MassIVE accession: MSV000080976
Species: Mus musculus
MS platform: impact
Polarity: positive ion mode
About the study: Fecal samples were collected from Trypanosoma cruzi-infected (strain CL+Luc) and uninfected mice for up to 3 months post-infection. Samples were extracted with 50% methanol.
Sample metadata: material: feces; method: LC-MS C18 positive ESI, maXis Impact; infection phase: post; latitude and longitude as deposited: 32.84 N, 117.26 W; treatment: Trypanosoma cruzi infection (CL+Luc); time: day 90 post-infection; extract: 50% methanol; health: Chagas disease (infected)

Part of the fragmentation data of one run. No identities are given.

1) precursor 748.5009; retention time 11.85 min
226.9533 1
380.2521 1
703.9697 2
725.0978 1
725.2824 1
725.4974 88
725.8336 100
726.0168 1
726.1683 68
726.5016 35
726.8365 16
727.1684 6
727.5025 2
744.5080 1
744.8392 18
745.1801 20
745.5107 14
745.8439 8
746.0082 1
746.1806 5
746.2374 1

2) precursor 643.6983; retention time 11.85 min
117.0959 52
133.0896 43
380.2477 48
380.7571 35
409.2706 34
417.2731 33
425.2675 36
438.2875 71
446.2846 41
447.2940 44
460.2998 55
467.3019 31
489.3175 42
496.3334 62
497.3229 32
504.3205 41
511.3353 36
526.3358 42
554.3690 40
563.3746 39
570.3569 39
577.3791 46
598.3983 31
640.4090 100
640.9123 86
641.4167 62
641.6902 36
641.9299 63

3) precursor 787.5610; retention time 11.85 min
99.0846 70
117.0946 92
157.1260 60
175.1349 87
186.1278 80
351.2260 61
389.2490 75
405.2464 55
417.2674 91
417.7676 60
438.2910 65
446.2832 58
447.2891 53
467.3089 85
475.3103 76
475.8097 60
496.3323 58
504.3302 83
505.3326 95
533.3479 60
562.3694 74
563.3749 83
725.4959 84
725.8326 100
726.1669 60
737.5056 68
740.5110 65
785.5060 62

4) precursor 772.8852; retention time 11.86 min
99.0846 29
117.0948 47
157.1260 35
175.1366 34
389.2502 29
395.2562 29
409.2687 29
419.2620 26
424.2754 39
438.2895 45
447.2926 34
453.2931 44
467.3094 26
482.3137 35
496.3323 28
505.3328 32
511.3374 43
525.3524 32
540.3529 33
651.4279 29
679.4676 26
709.4731 32
725.4988 94
725.8309 100
726.1680 50
726.5031 35
737.5007 42
767.5178 27

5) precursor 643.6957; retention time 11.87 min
117.0942 26
351.2264 28
373.2405 23
380.7522 25
389.2518 24
402.2580 26
409.2673 34
424.2706 25
431.2790 32
433.2788 30
438.2899 47
447.2920 28
454.2903 31
460.2977 33
467.3116 42
496.3273 35
497.3242 26
512.3246 34
518.3482 24
518.8441 24
519.3364 29
525.3517 32
554.3796 33
569.3756 27
640.4080 100
640.9124 83
641.4158 51
641.9249 35

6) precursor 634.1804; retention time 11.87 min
90.9822 4
158.9662 7
226.9516 18
395.2544 3
402.2527 3
424.2762 2
431.2776 4
432.2703 2
438.2883 4
460.3086 3
467.3075 2
475.3001 2
489.3266 3
496.3307 2
511.3421 3
518.8461 2
519.3295 2
521.3383 2
525.3463 4
533.3438 2
547.8712 2
562.3715 2
569.3745 2
609.3802 3
630.6759 3
631.3958 6
632.4100 2
634.1750 100

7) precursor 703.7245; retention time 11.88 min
99.0843 5
117.0951 7
158.9679 6
226.9547 19
363.2102 4
388.2477 5
432.2729 5
482.3197 5
490.8185 4
496.3323 4
497.3154 4
504.3262 4
505.3282 5
525.3485 6
526.3466 6
540.3633 4
548.3511 4
554.3723 5
577.3762 4
598.3987 5
621.4017 6
679.4612 6
692.7147 4
692.9639 4
701.4783 5
703.7193 100

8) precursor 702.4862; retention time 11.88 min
115.0768 21
117.0952 24
157.1269 23
166.0942 19
175.1346 23
226.9543 100
233.1760 28
389.2595 19
395.2538 20
396.2494 25
403.2503 22
438.2917 31
469.2953 20
496.3282 19
504.3264 28
505.3296 22
511.3292 18
519.3338 23
555.3708 29
609.3893 18
621.4138 24
679.4510 27
681.9609 26
698.9625 38
699.4620 37
699.9718 22
700.2108 18
700.4715 29

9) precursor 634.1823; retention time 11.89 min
87.0489 3
90.9795 3
117.0933 3
133.0903 3
158.9689 8
226.9528 16
389.2536 3
409.2768 3
409.7676 3
431.2820 2
432.2681 3
460.3043 4
467.3057 3
467.8098 3
475.3063 3
482.3179 3
489.3214 3
490.3065 3
496.3323 5
496.8258 3
519.3443 2
525.3497 4
583.3990 3
585.3997 3
627.4220 3
631.4028 9
632.4078 2
634.1759 100

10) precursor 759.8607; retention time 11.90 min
117.0941 5
157.1242 4
186.1272 4
380.2494 4
402.2619 4
409.2658 4
431.2789 5
433.2803 3
438.2904 6
447.2923 4
460.2997 6
460.8056 3
467.3076 5
467.8158 4
489.3214 5
489.8262 3
496.3310 4
505.3317 4
518.3425 3
563.3735 3
621.4194 4
679.4540 3
737.4977 4
740.1736 5
740.5026 7
740.8424 4
756.4954 4
759.8557 100

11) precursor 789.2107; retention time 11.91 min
117.0940 5
157.1096 3
157.1236 3
186.1258 3
359.2224 3
405.2516 3
409.2601 3
438.2939 3
446.2852 4
447.2953 3
453.2881 3
467.3109 5
475.3104 6
475.8108 3
504.3256 5
504.8298 3
533.3490 4
562.3637 3
562.8763 3
563.3723 3
583.3952 3
679.4599 4
725.5049 5
725.8428 3
737.4988 4
753.4924 3
774.1942 3
789.2045 100

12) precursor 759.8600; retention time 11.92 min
117.0942 4
157.1266 3
175.1355 3
186.1275 3
373.2382 3
380.2491 5
402.2623 3
409.2670 3
431.2789 4
433.2781 3
438.2910 5
447.2907 5
460.3008 3
467.3116 3
467.8076 3
489.3239 4
496.3316 3
505.3342 3
518.3492 4
525.3506 5
547.3644 4
549.3610 3
621.4204 3
665.4441 3
679.4599 3
723.4904 3
737.5037 4
759.8547 100

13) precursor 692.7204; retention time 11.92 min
115.0792 5
117.0951 10
133.0891 6
175.1357 6
226.9530 5
389.2504 5
410.2608 4
424.2684 6
431.2770 5
439.2782 4
447.2917 5
453.2916 4
497.3201 4
504.3286 6
504.8314 5
505.3316 5
511.3364 5
519.3354 4
540.3632 5
555.3650 4
583.3951 5
583.9086 4
591.3868 5
613.4025 5
628.4079 4
679.4543 7
689.4556 6
692.7140 100

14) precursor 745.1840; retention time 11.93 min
117.0948 5
175.1359 6
233.1763 5
331.2104 5
351.2268 5
380.2478 7
389.2512 5
409.2682 10
438.2902 10
447.2943 9
467.3114 8
467.8116 4
496.3320 10
496.8290 5
505.3328 6
525.3506 9
554.3728 4
563.3743 7
621.4180 6
679.4612 6
725.4971 54
725.8323 63
726.1655 41
726.5033 19
726.8354 7
737.5068 9
741.5155 5
745.1799 100

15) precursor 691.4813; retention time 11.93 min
89.0635 48
117.0956 91
175.1371 50
216.9230 60
233.1780 78
403.2591 49
432.2794 54
438.2914 56
447.2928 62
453.2965 52
467.3110 78
475.2994 49
476.2929 48
477.3058 62
497.3186 59
505.3143 55
519.3328 50
554.3625 69
555.3609 49
563.3597 57
583.3925 56
584.3893 70
591.3967 57
671.4500 51
679.4562 83
681.4423 62
689.2142 51
689.4467 100

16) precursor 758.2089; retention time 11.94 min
117.0952 100
157.1253 72
175.1362 69
233.1781 52
375.2367 66
380.2480 63
389.2513 55
402.2606 47
409.2686 48
431.2810 72
431.7829 54
433.2789 62
438.2877 86
447.2916 82
460.3017 75
467.3097 68
489.3217 85
489.8252 48
505.3349 63
518.3400 53
518.8445 48
525.3535 48
547.3650 71
563.3729 47
621.4182 53
665.4401 50
679.4561 62
737.5016 76

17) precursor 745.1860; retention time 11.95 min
117.0949 6
175.1363 6
186.1263 5
380.2476 7
389.2513 7
409.2677 8
409.7721 4
438.2882 11
438.7899 4
447.2933 10
467.3111 11
467.8095 5
496.3330 9
496.8315 5
505.3364 6
525.3492 6
525.8516 5
554.3726 6
563.3762 6
583.3951 4
621.4181 6
679.4620 8
725.4962 19
725.8306 24
726.1669 15
726.5005 8
737.4996 7
745.1801 100

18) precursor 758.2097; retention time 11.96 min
117.0948 100
175.1358 62
186.1259 39
380.2497 36
389.2498 39
402.2586 51
409.2680 68
431.2802 54
433.2748 41
438.2891 67
447.2904 38
460.2997 61
467.3122 65
489.3186 54
491.3209 44
496.3304 58
505.3353 46
518.3464 43
525.3519 40
547.3658 63
549.3609 40
554.3723 40
563.3784 39
607.4020 41
665.4373 41
679.4597 39
723.4769 49
737.5038 47

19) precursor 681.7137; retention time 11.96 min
99.0830 5
117.0957 4
133.0897 6
177.1158 4
381.2411 3
388.2411 3
395.2501 3
403.2482 4
405.2472 3
410.2629 6
417.2661 3
424.2758 3
446.2927 4
461.2889 4
475.3133 5
504.3291 5
505.3275 3
512.3303 3
519.3329 5
533.3439 3
548.3538 5
562.3726 5
570.3724 4
667.4425 4
678.2077 5
678.4473 5
679.4518 8
681.7051 100

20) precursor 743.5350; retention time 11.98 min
117.0947 57
175.1348 42
186.1265 39
380.2467 50
389.2508 42
409.2697 78
409.7668 44
438.2899 68
438.7906 42
447.2917 67
467.3087 92
467.8111 36
496.3295 58
505.3340 47
525.3514 56
525.8507 35
554.3722 32
563.3744 49
583.3917 30
621.4168 51
679.4592 77
725.4963 61
725.8321 59
726.1623 31
737.5033 78
740.1748 58
740.5037 100
740.8417 43

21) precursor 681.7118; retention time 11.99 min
115.0783 4
133.0903 7
175.1381 4
388.2451 5
395.2563 3
424.2791 5
438.2857 4
446.2826 6
454.2893 4
468.3021 6
475.3007 5
497.3136 5
504.3290 4
533.3434 4
540.3556 4
541.3552 3
548.3539 5
555.3655 3
570.3723 5
577.3751 4
584.3854 5
667.4324 4
678.2034 4
678.4078 4
678.4530 4
679.4200 3
679.4576 5
681.7064 100

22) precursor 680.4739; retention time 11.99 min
87.0506 26
133.0848 26
157.1259 28
158.9657 29
417.2731 29
432.2706 26
461.2923 29
475.3062 30
497.3216 31
504.3274 30
505.3363 26
511.3391 39
533.3465 36
540.3626 29
541.3472 36
570.3775 28
583.3941 26
584.3823 26
613.4145 31
677.2089 46
677.4100 100
677.4617 81
677.7109 31
677.9546 38
678.2169 27
678.4137 47
678.4583 37
680.4647 30

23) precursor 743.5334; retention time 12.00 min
117.0949 60
175.1355 57
186.1268 44
380.2459 53
389.2524 51
409.2670 83
438.2891 99
438.7906 36
447.2937 77
467.3083 90
467.8109 45
496.3304 100
496.8338 43
505.3344 66
525.3507 65
525.8517 40
554.3720 59
563.3775 60
621.4181 64
679.4598 73
680.4645 37
725.4981 45
725.8319 49
737.5007 96
738.5040 40
740.1740 42
740.2453 38
740.5001 60

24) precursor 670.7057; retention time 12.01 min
117.0943 5
410.2602 5
417.2636 4
424.2769 4
425.2617 4
446.2908 4
453.2944 6
468.3032 4
475.3066 7
482.3107 4
504.3275 5
519.8417 4
526.3413 4
526.8378 5
533.3466 7
540.3564 5
555.3638 5
562.3642 5
562.8731 4
569.3821 4
577.3770 5
584.8832 4
613.4032 4
651.4283 4
667.1976 7
667.4454 8
667.6976 5
670.6991 100

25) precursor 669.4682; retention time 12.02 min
99.0833 11
226.9547 45
424.2769 11
432.2723 10
439.2852 16
453.2879 12
475.3088 20
482.3131 11
504.3262 11
504.8331 12
526.3384 12
533.3511 11
540.8602 11
562.3718 10
584.8904 13
613.4088 14
637.4088 10
642.9258 10
665.9575 54
666.2058 97
666.4578 100
666.7098 56
666.7765 10
666.9546 40
667.0991 11
667.1991 48
667.4498 41
667.7031 23

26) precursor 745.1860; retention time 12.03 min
117.0948 5
175.1354 4
186.1272 4
313.2006 3
380.2483 6
389.2524 5
409.2687 8
409.7706 4
438.2888 11
438.7912 5
447.2924 7
467.3102 10
467.8109 5
496.3306 10
496.8346 5
505.3350 6
525.3506 7
525.8542 5
554.3751 5
554.8728 3
563.3756 5
583.3948 3
612.4128 3
621.4188 5
679.4600 6
737.5009 7
738.5064 3
745.1804 100

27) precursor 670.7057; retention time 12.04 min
133.0885 4
175.1372 3
388.2430 3
410.2555 4
424.2749 6
431.2698 4
446.2843 3
453.2894 3
460.2991 4
461.2868 4
468.2940 3
468.8011 3
475.3085 7
482.3166 4
490.3117 4
496.3292 3
504.3268 6
511.3336 4
533.3497 4
548.3586 3
569.3834 4
570.3757 3
576.3848 3
584.8818 3
591.3921 4
667.1960 5
667.4451 5
670.6998 100

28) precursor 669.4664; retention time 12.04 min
117.0936 12
157.1254 9
158.9656 10
175.1358 10
226.9519 23
395.2519 10
410.2578 10
417.2656 13
424.2729 10
432.2744 9
453.2944 9
475.3137 11
482.3155 16
497.3219 11
533.3487 10
548.3548 12
555.3604 9
562.3688 11
584.3799 11
649.4394 9
665.9554 45
666.2073 100
666.4587 84
666.7068 36
666.9544 30
667.2001 30
667.4517 22
667.7022 11

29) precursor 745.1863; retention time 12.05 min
117.0946 5
175.1361 4
186.1273 3
351.2260 3
380.2476 7
389.2520 6
409.2683 8
409.7715 3
438.2888 10
438.7908 5
447.2932 7
467.3114 10
467.8121 5
496.3322 9
496.8332 5
505.3354 6
525.3517 7
525.8528 4
554.3749 5
554.8768 3
563.3751 5
583.3945 4
621.4182 6
679.4602 7
680.4656 3
737.5013 8
738.5068 3
745.1802 100

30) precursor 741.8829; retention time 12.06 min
117.0952 48
175.1366 40
215.1492 27
313.2009 27
351.2266 27
380.2477 57
389.2519 53
409.2674 84
409.7693 32
438.2903 100
438.7904 40
447.2939 78
467.3108 83
467.8134 39
496.3323 79
496.8331 43
505.3338 59
525.3505 71
525.8536 37
554.3727 47
563.3771 46
583.3947 30
612.4157 27
621.4180 60
679.4606 69
737.5015 74
738.5031 30
740.2442 26

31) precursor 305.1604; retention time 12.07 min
91.0586 5
212.2422 8
303.1435 20
305.1584 100

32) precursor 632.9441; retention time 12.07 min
90.9799 16
117.0949 15
158.9660 41
226.9539 100
375.2421 16
377.2215 15
380.2439 16
409.2703 27
432.2735 23
433.2734 14
438.2868 41
438.7925 19
447.2987 18
467.3105 17
467.8141 18
489.8209 17
490.3165 17
496.3339 32
496.8275 21
525.3490 18
525.8489 21
526.3502 22
548.3586 23
554.8726 22
583.3878 15
606.8932 15
612.9158 14
631.4052 55

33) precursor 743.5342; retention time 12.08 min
117.0951 61
157.1248 29
175.1361 48
186.1270 36
233.1775 31
380.2480 57
389.2534 57
409.2696 82
409.7721 32
438.2901 88
438.7918 42
447.2943 88
467.3096 100
467.8116 44
496.3312 79
496.8344 41
505.3371 65
525.3519 69
525.8535 35
554.3730 48
554.8753 30
563.3766 61
583.3945 35
621.4186 72
679.4596 84
737.5021 81
738.5065 32
740.5018 33

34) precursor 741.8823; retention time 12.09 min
117.0950 58
175.1363 39
186.1276 36
233.1769 29
313.2003 27
351.2278 33
371.2422 31
380.2466 57
389.2516 62
409.2696 94
409.7703 37
438.2897 92
438.7916 44
447.2939 80
467.3111 100
467.8120 50
496.3318 90
496.8320 53
505.3358 65
525.3525 71
525.8534 39
554.3735 53
563.3753 52
583.3935 43
621.4188 60
679.4602 73
737.5017 85
738.5062 35

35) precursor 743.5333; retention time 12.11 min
117.0953 65
175.1362 51
186.1282 35
233.1779 36
380.2488 57
389.2533 66
409.2694 86
409.7702 39
438.2901 100
438.7917 43
447.2946 94
467.3107 96
467.8125 50
496.3314 82
496.8327 39
505.3351 90
525.3525 76
525.8542 44
554.3730 50
554.8759 36
563.3771 75
583.3951 41
612.4148 31
621.4197 75
679.4601 91
680.4648 35
737.5025 92
738.5045 40

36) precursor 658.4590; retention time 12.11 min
175.1373 41
216.9251 59
226.9536 76
380.2485 43
381.2422 41
402.2588 42
417.2661 70
424.2735 56
439.2824 48
467.3145 45
475.3068 53
475.8109 57
482.3141 61
496.3284 45
497.3177 63
511.3299 50
533.3484 42
540.3557 44
555.3635 58
562.3726 61
569.3814 45
584.3876 49
627.4160 45
637.4171 50
651.4262 45
655.9330 87
656.1865 100
656.4416 63

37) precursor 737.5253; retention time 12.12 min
99.0848 35
108.0907 30
115.0796 34
117.0953 97
157.1251 36
175.1363 78
186.1273 42
233.1772 59
380.2499 50
389.2518 65
409.2690 59
409.7699 26
438.2911 70
438.7918 28
447.2944 100
448.2990 23
467.3117 68
467.8128 29
496.3300 58
496.8312 24
505.3365 81
525.3513 46
554.3737 38
563.3762 83
583.3979 26
612.4181 24
621.4188 77
679.4620 81

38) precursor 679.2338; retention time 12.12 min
115.0791 30
117.0940 34
133.0897 31
157.1251 27
175.1373 33
389.2462 48
393.2150 33
409.2671 43
431.2757 28
438.2910 36
438.7873 31
467.3100 26
467.8124 24
496.3334 43
496.8261 26
518.3416 42
525.3524 39
554.3727 45
563.3718 25
583.3936 29
585.3705 28
612.4143 25
659.4431 72
659.6964 67
659.9490 82
660.1932 38
677.2116 32
677.4115 100

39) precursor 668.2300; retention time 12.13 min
117.0947 23
175.1353 17
226.9547 26
371.2393 15
380.2500 14
389.2454 19
409.2664 13
417.2636 17
431.2810 18
438.7937 14
447.2896 16
467.3109 17
496.3321 29
497.3235 20
505.3358 15
511.3345 15
518.3423 14
525.3533 23
526.3495 13
533.3456 21
583.3987 14
612.4188 17
612.9154 17
621.4152 14
665.9571 80
666.2086 100
666.4557 73
666.7084 46

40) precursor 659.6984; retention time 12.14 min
117.0957 7
133.0914 4
226.9555 4
388.2486 4
389.2559 4
409.2714 5
410.2578 4
417.2675 5
424.2797 5
424.7775 4
438.2904 5
446.2876 6
453.2946 4
453.7953 4
467.3105 7
468.3006 4
475.3134 5
490.3173 4
497.3210 5
504.3301 5
511.3420 6
540.3571 5
541.3527 5
555.3696 4
584.3923 4
591.3986 4
627.4240 4
659.6965 100

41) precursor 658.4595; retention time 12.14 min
117.0940 78
216.9276 43
226.9552 57
233.1783 43
366.2328 41
388.2447 58
389.2540 55
409.2716 60
438.2874 52
446.2909 41
447.2931 44
460.3057 41
467.3105 46
468.3015 41
482.3177 48
496.3336 45
504.3286 49
526.3502 45
533.3513 47
540.3599 86
562.3727 44
563.3721 43
584.3850 41
591.3942 52
599.4048 42
651.4333 41
656.2010 76
656.4429 100

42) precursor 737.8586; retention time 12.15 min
99.0851 38
115.0804 27
117.0953 100
157.1088 30
157.1260 39
175.1366 70
186.1281 40
233.1781 39
351.2262 26
380.2499 58
389.2518 69
409.2700 69
409.7719 26
438.2906 94
438.7956 37
447.2943 90
467.3109 86
467.8140 30
496.3330 73
496.8329 37
505.3360 91
506.3397 25
525.3537 60
554.3752 50
563.3774 76
583.3960 30
621.4192 64
679.4619 80

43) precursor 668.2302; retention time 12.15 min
99.0853 18
115.0790 15
117.0967 30
226.9558 24
371.2463 16
389.2466 17
409.2724 24
424.2763 15
438.2924 18
446.2883 19
447.2918 27
460.3008 20
467.3118 15
496.8378 15
504.3346 16
505.3288 25
519.3407 18
525.3535 34
554.3698 18
554.8718 19
569.3840 22
583.3956 16
621.4166 16
665.4425 15
665.9556 83
666.2096 100
666.4617 90
666.7125 51

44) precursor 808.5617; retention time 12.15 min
99.0855 7
117.0954 7
157.1258 5
175.1346 5
405.2495 4
409.2673 4
417.2685 3
438.2874 4
446.2875 4
447.2939 5
467.3083 4
475.3059 4
496.3355 5
504.3270 4
504.8317 3
505.3336 3
525.3563 4
533.3482 5
533.8513 4
562.3732 4
563.3798 4
621.4180 4
679.4598 4
695.4568 3
737.5097 5
759.8593 3
795.5438 4
808.5576 100

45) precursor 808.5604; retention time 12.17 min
99.0856 5
117.0954 4
157.1256 5
175.1364 5
186.1276 4
389.2550 3
409.2674 4
417.2664 3
431.2848 3
438.2910 3
446.2917 4
447.2954 3
467.3093 5
496.3315 4
504.3277 4
505.3342 3
525.3527 3
533.3508 4
533.8580 3
562.3701 3
562.8734 3
591.3912 4
621.4214 3
679.4606 3
737.5045 3
759.5294 3
795.5491 3
808.5569 100

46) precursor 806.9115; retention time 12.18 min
87.0495 42
99.0848 65
115.0797 41
117.0958 100
157.1281 53
175.1367 66
186.1275 49
233.1779 73
388.2470 44
409.2728 50
438.2925 56
446.2880 68
446.7876 43
447.2899 48
467.3113 65
475.3116 70
504.3281 57
505.3380 64
525.3567 60
533.3518 47
562.3718 67
563.3795 63
591.3970 50
679.4600 50
737.5007 49
753.5038 47
759.8578 43
795.5462 74

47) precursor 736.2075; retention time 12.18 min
108.0907 33
115.0810 34
117.0959 99
157.1267 44
175.1360 89
186.1282 37
233.1784 60
380.2502 56
389.2560 61
409.2690 83
409.7699 32
438.2904 99
438.7925 49
447.2952 100
467.3117 88
467.8170 40
496.3322 69
496.8323 47
505.3380 80
525.3517 57
525.8544 33
554.3789 33
554.8768 31
563.3779 78
583.3943 30
621.4205 70
679.4617 48
718.2380 32

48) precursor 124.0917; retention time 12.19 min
79.0613 4
83.0658 26
84.0645 6
107.0655 12
121.0928 7
122.1004 21
124.0902 100

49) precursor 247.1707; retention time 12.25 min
83.0637 2
107.0639 12
124.0908 100
125.0932 6
148.0901 26
149.0919 2
165.1161 5
189.1143 3
206.1431 2
